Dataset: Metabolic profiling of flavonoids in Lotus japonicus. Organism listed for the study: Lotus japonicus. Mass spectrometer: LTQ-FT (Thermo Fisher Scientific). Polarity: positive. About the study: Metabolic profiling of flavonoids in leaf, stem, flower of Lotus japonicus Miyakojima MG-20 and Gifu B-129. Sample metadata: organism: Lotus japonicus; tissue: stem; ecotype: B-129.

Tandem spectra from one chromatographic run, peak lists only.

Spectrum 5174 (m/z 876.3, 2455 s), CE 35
{"Mz": [303.0, 327.1, 345.1, 381.1, 399.1, 417.1, 435.0, 441.1, 459.1, 599.1, 611.0, 616.7, 629.0, 634.9, 647.1, 665.1, 682.9, 726.9, 750.8, 768.9, 793.0, 805.1, 822.8, 840.8, 857.5, 858.9, 860.1], "int": [51, 102, 46, 56, 100, 581, 468, 50, 87, 81, 113, 62, 130, 187, 171, 221, 149, 305, 85, 197, 91, 416, 461, 810, 61, 999, 63]}

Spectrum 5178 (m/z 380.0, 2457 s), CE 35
{"Mz": [310.0, 310.9, 311.9, 313.0], "int": [159, 443, 999, 129]}

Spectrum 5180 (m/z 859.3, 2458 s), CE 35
{"Mz": [327.2, 345.2, 369.1, 381.2, 399.1, 417.1, 423.2, 435.1, 441.1, 459.1, 477.1, 593.0, 598.9, 611.2, 616.9, 629.1, 635.0, 647.0, 653.1, 664.9, 683.1, 727.0, 750.9, 768.9, 792.9, 805.0, 823.0, 841.1], "int": [378, 209, 381, 420, 760, 999, 328, 777, 331, 613, 224, 262, 220, 410, 203, 307, 329, 403, 278, 325, 388, 266, 355, 421, 327, 958, 562, 544]}

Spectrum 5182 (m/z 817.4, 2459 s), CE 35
{"Mz": [300.0, 310.2, 395.1, 396.4, 428.2, 439.2, 440.1, 508.3, 509.4, 576.1, 592.2, 609.2, 636.4, 687.3, 689.4, 704.4, 706.3, 720.3, 748.2, 749.3, 772.3, 773.4, 789.4, 790.3, 799.3, 800.3, 801.3], "int": [40, 48, 231, 45, 82, 40, 44, 110, 40, 50, 75, 65, 75, 86, 117, 71, 47, 89, 96, 57, 203, 98, 198, 79, 377, 999, 305]}

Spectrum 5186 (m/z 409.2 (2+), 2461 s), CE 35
{"Mz": [331.3, 345.3, 353.7, 386.8, 387.9, 391.9, 395.5, 400.3, 689.2, 690.3, 706.3], "int": [414, 69, 372, 999, 42, 50, 294, 202, 256, 93, 52]}

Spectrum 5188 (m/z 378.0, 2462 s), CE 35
{"Mz": [308.0, 309.2, 310.0, 311.0], "int": [57, 244, 999, 125]}

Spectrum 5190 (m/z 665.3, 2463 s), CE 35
{"Mz": [615.1, 647.1, 648.1], "int": [124, 999, 57]}

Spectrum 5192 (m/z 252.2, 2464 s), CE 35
{"Mz": [207.0, 208.2], "int": [999, 91]}

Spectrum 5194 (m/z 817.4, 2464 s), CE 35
{"Mz": [300.1, 395.1, 396.2, 428.2, 439.2, 507.6, 508.4, 509.2, 592.2, 609.1, 636.2, 687.2, 689.3, 690.4, 706.4, 720.3, 748.3, 772.3, 773.4, 782.3, 789.4, 790.5, 799.3, 800.3, 801.2], "int": [40, 269, 55, 93, 62, 45, 78, 42, 82, 45, 91, 89, 104, 44, 57, 76, 120, 206, 92, 60, 203, 119, 487, 999, 363]}

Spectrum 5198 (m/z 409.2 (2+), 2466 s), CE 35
{"Mz": [331.3, 332.2, 345.1, 345.8, 353.8, 386.6, 387.3, 391.6, 392.3, 395.4, 400.1, 400.9, 687.1, 688.7, 689.3, 690.3, 691.3, 706.3, 707.3], "int": [722, 47, 116, 69, 422, 999, 432, 59, 51, 466, 203, 93, 71, 86, 250, 163, 57, 41, 43]}

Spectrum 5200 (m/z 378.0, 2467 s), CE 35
{"Mz": [308.0, 309.2, 310.0, 311.0], "int": [47, 228, 999, 121]}

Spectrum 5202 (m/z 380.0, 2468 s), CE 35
{"Mz": [310.0, 311.0, 311.9, 313.0], "int": [177, 416, 999, 141]}

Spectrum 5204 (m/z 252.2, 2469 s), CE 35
{"Mz": [207.1, 208.1], "int": [999, 78]}

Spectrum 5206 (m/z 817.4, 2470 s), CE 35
{"Mz": [300.2, 390.4, 395.2, 396.4, 428.1, 439.2, 508.2, 576.2, 592.3, 609.2, 619.3, 636.3, 687.3, 689.3, 704.4, 706.3, 720.4, 730.4, 748.3, 749.4, 771.4, 772.4, 773.5, 789.3, 790.4, 799.3, 800.3, 801.4], "int": [57, 53, 320, 54, 57, 57, 178, 48, 74, 55, 51, 122, 102, 158, 51, 62, 41, 55, 113, 44, 51, 223, 55, 205, 118, 527, 999, 309]}

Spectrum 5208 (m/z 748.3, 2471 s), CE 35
{"Mz": [330.1, 385.0, 417.1, 418.0, 581.2, 597.0, 609.1], "int": [55, 44, 999, 54, 44, 54, 191]}

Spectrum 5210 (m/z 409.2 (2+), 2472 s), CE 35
{"Mz": [129.1, 331.4, 332.3, 345.3, 353.8, 386.6, 387.4, 392.0, 395.3, 400.3, 687.1, 688.1, 689.3, 690.3, 706.2], "int": [47, 774, 53, 140, 552, 999, 467, 130, 519, 337, 55, 47, 390, 165, 61]}

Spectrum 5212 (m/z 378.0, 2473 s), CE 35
{"Mz": [308.0, 309.1, 309.9, 310.9], "int": [53, 209, 999, 124]}

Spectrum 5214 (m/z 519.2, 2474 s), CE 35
{"Mz": [233.1, 250.9, 325.2, 343.0, 385.2, 409.0, 427.1, 483.1, 501.0], "int": [50, 123, 719, 754, 43, 45, 76, 304, 999]}

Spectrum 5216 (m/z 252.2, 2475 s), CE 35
{"Mz": [175.1, 207.1, 208.0], "int": [48, 999, 89]}

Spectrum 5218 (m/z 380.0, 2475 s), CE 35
{"Mz": [310.0, 311.0, 312.0, 313.0], "int": [191, 436, 999, 128]}

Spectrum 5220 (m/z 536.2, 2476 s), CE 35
{"Mz": [325.2, 343.0, 483.2, 501.0, 518.7], "int": [77, 316, 58, 419, 999]}

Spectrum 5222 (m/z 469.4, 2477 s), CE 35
{"Mz": [235.2, 237.1, 297.2, 303.1, 304.2, 306.3, 309.1, 325.0, 370.7, 378.8, 381.2, 387.7, 407.8, 413.0, 424.0, 425.2, 427.1, 433.2, 439.3, 446.1, 450.1, 451.1, 451.8, 452.5, 453.3, 454.7, 458.4, 459.0], "int": [152, 215, 251, 190, 152, 139, 227, 155, 178, 155, 272, 322, 182, 154, 275, 200, 378, 315, 187, 205, 999, 642, 141, 433, 147, 165, 282, 289]}

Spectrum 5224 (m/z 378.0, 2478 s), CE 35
{"Mz": [307.9, 309.1, 309.9, 310.9], "int": [41, 232, 999, 126]}

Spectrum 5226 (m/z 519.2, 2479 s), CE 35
{"Mz": [233.1, 251.0, 325.1, 343.0, 385.2, 427.0, 483.1, 501.0], "int": [61, 143, 762, 909, 50, 110, 370, 999]}

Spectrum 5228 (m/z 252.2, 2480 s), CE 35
{"Mz": [175.1, 207.0, 208.2], "int": [55, 999, 78]}

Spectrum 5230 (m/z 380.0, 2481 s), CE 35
{"Mz": [309.9, 310.9, 311.9, 312.9], "int": [204, 428, 999, 130]}

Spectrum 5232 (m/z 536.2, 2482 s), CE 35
{"Mz": [325.1, 342.4, 343.1, 483.1, 501.0, 518.2, 518.9], "int": [134, 41, 383, 49, 525, 72, 999]}

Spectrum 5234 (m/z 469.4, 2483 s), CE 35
{"Mz": [235.2, 293.1, 297.2, 306.2, 307.4, 309.3, 337.1, 372.5, 381.0, 387.0, 423.2, 424.2, 425.1, 426.2, 427.2, 432.3, 433.2, 437.3, 439.4, 445.9, 447.8, 448.9, 450.1, 451.1, 452.2, 453.2, 455.0, 459.1], "int": [999, 260, 163, 878, 162, 242, 189, 215, 221, 164, 362, 240, 409, 267, 310, 231, 236, 179, 281, 187, 212, 305, 522, 948, 460, 189, 167, 171]}

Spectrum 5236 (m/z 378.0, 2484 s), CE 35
{"Mz": [308.0, 309.1, 309.9, 310.9], "int": [48, 250, 999, 146]}

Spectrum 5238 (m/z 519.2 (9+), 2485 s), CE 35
{"Mz": [233.1, 251.0, 269.1, 307.2, 325.2, 343.1, 357.2, 367.3, 385.2, 386.3, 445.9, 465.0, 475.2, 483.2, 489.0, 499.7, 501.0, 502.2, 503.2, 508.5], "int": [48, 145, 45, 72, 645, 999, 48, 93, 78, 109, 46, 45, 44, 303, 62, 125, 872, 52, 64, 73]}

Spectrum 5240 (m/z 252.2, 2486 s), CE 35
{"Mz": [207.0, 208.1], "int": [999, 109]}

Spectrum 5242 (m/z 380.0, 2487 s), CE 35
{"Mz": [310.0, 311.0, 311.9, 313.0], "int": [252, 455, 999, 130]}

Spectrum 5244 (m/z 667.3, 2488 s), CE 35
{"Mz": [452.2, 453.3, 478.2, 479.3, 496.0, 509.5, 510.2, 511.2, 617.2, 618.2, 635.2, 636.3], "int": [175, 78, 110, 45, 77, 77, 564, 191, 99, 43, 999, 302]}

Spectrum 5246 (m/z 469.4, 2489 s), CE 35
{"Mz": [235.3, 249.1, 293.2, 306.1, 309.2, 315.3, 347.0, 380.1, 381.0, 381.9, 394.4, 411.2, 423.0, 425.0, 426.1, 427.8, 433.1, 439.2, 440.0, 447.6, 449.2, 450.3, 451.1, 452.1, 453.2, 455.3, 456.1, 459.4], "int": [753, 144, 713, 281, 275, 183, 139, 145, 248, 281, 177, 142, 340, 257, 504, 281, 325, 329, 170, 151, 251, 310, 999, 291, 204, 714, 299, 145]}

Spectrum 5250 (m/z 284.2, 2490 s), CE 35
{"Mz": [239.1, 240.2], "int": [999, 56]}

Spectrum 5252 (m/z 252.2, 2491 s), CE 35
{"Mz": [175.0, 207.1, 208.2], "int": [63, 999, 88]}

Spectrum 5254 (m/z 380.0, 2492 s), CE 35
{"Mz": [310.0, 311.0, 311.9, 312.9], "int": [354, 402, 999, 115]}

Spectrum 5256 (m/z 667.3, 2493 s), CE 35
{"Mz": [452.3, 453.3, 478.2, 496.0, 509.7, 510.3, 511.3, 617.2, 618.2, 635.2, 636.2], "int": [167, 58, 109, 77, 102, 648, 193, 98, 50, 999, 269]}

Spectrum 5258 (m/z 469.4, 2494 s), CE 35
{"Mz": [235.1, 293.2, 297.1, 306.2, 309.2, 315.1, 355.1, 365.3, 373.6, 387.2, 423.3, 424.3, 425.2, 426.2, 427.2, 432.1, 433.1, 437.2, 446.6, 449.2, 450.2, 451.1, 452.1, 453.1, 455.3, 456.3, 459.2, 460.4], "int": [858, 679, 172, 635, 183, 166, 152, 185, 159, 149, 159, 185, 201, 249, 250, 169, 152, 152, 241, 156, 444, 999, 656, 323, 896, 146, 259, 227]}

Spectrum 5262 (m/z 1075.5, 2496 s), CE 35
{"Mz": [435.2, 453.2, 471.2, 607.1, 683.1, 689.4, 701.1, 719.1, 736.1, 736.9], "int": [41, 149, 132, 71, 67, 52, 999, 653, 57, 80]}

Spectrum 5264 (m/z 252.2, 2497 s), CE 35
{"Mz": [207.1, 208.2], "int": [999, 95]}

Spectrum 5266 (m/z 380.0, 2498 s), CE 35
{"Mz": [309.9, 311.0, 311.9, 313.0], "int": [165, 389, 999, 111]}

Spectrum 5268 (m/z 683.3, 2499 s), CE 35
{"Mz": [321.0, 337.2, 338.3, 345.0, 429.2, 503.1, 503.9, 505.8, 507.4, 524.3, 526.0, 534.2, 550.1, 558.6, 621.2, 632.0, 633.2, 637.1, 638.1, 645.3, 647.1, 649.2, 650.2, 651.2, 663.2, 664.2, 665.1, 666.2], "int": [87, 106, 146, 140, 90, 103, 86, 99, 109, 92, 98, 81, 93, 73, 84, 89, 173, 115, 95, 92, 228, 194, 145, 160, 530, 999, 950, 83]}

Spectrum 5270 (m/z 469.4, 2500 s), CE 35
{"Mz": [235.3, 237.1, 293.2, 306.2, 307.2, 315.2, 337.3, 353.5, 381.0, 382.0, 388.5, 407.1, 423.1, 424.0, 425.1, 426.3, 427.1, 433.0, 445.1, 446.0, 449.1, 450.2, 451.1, 452.3, 453.3, 455.4, 458.4, 460.1], "int": [538, 126, 128, 612, 355, 155, 148, 193, 152, 279, 157, 155, 140, 170, 245, 153, 264, 158, 127, 131, 259, 389, 576, 999, 255, 305, 154, 180]}

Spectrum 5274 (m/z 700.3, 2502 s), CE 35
{"Mz": [275.1, 303.1, 321.0, 338.9, 356.2, 357.0, 387.0, 501.2, 503.0, 517.9, 518.7, 520.8, 525.3, 665.1, 681.1, 682.3, 683.1], "int": [88, 143, 415, 449, 167, 711, 41, 146, 97, 124, 999, 45, 81, 44, 80, 111, 61]}

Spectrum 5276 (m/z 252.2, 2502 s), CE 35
{"Mz": [207.1, 208.2], "int": [999, 76]}

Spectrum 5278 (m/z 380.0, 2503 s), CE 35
{"Mz": [310.0, 311.0, 311.9, 312.9], "int": [245, 426, 999, 117]}

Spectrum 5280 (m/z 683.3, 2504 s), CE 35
{"Mz": [207.1, 275.1, 301.1, 303.1, 319.1, 321.0, 337.1, 338.7, 429.1, 483.2, 485.0, 500.7, 503.0, 507.3, 548.9, 550.0, 551.1, 635.5, 637.3, 645.2, 647.1, 649.3, 650.1, 651.1, 663.1, 664.1, 665.1, 666.3], "int": [311, 95, 188, 220, 139, 832, 234, 814, 101, 97, 233, 371, 114, 134, 195, 708, 97, 96, 183, 140, 180, 299, 110, 222, 744, 999, 740, 181]}

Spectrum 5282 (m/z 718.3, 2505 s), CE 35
{"Mz": [209.0, 263.2, 312.0, 330.0, 385.0, 387.1, 388.1, 417.0, 418.2, 551.2, 567.1, 579.1, 699.2], "int": [536, 99, 43, 146, 104, 999, 60, 355, 65, 59, 48, 242, 42]}

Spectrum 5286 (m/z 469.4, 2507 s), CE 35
{"Mz": [167.1, 235.3, 288.4, 297.1, 306.3, 337.0, 348.5, 381.3, 387.9, 407.0, 415.0, 422.9, 424.1, 425.1, 426.3, 427.2, 427.9, 433.3, 439.2, 440.2, 447.1, 449.2, 450.5, 451.2, 452.2, 453.3, 454.2, 459.0], "int": [171, 999, 137, 147, 230, 117, 129, 235, 121, 125, 112, 289, 266, 283, 123, 146, 190, 160, 186, 154, 125, 114, 286, 521, 489, 163, 133, 157]}

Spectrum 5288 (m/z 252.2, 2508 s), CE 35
{"Mz": [207.1, 208.2], "int": [999, 92]}
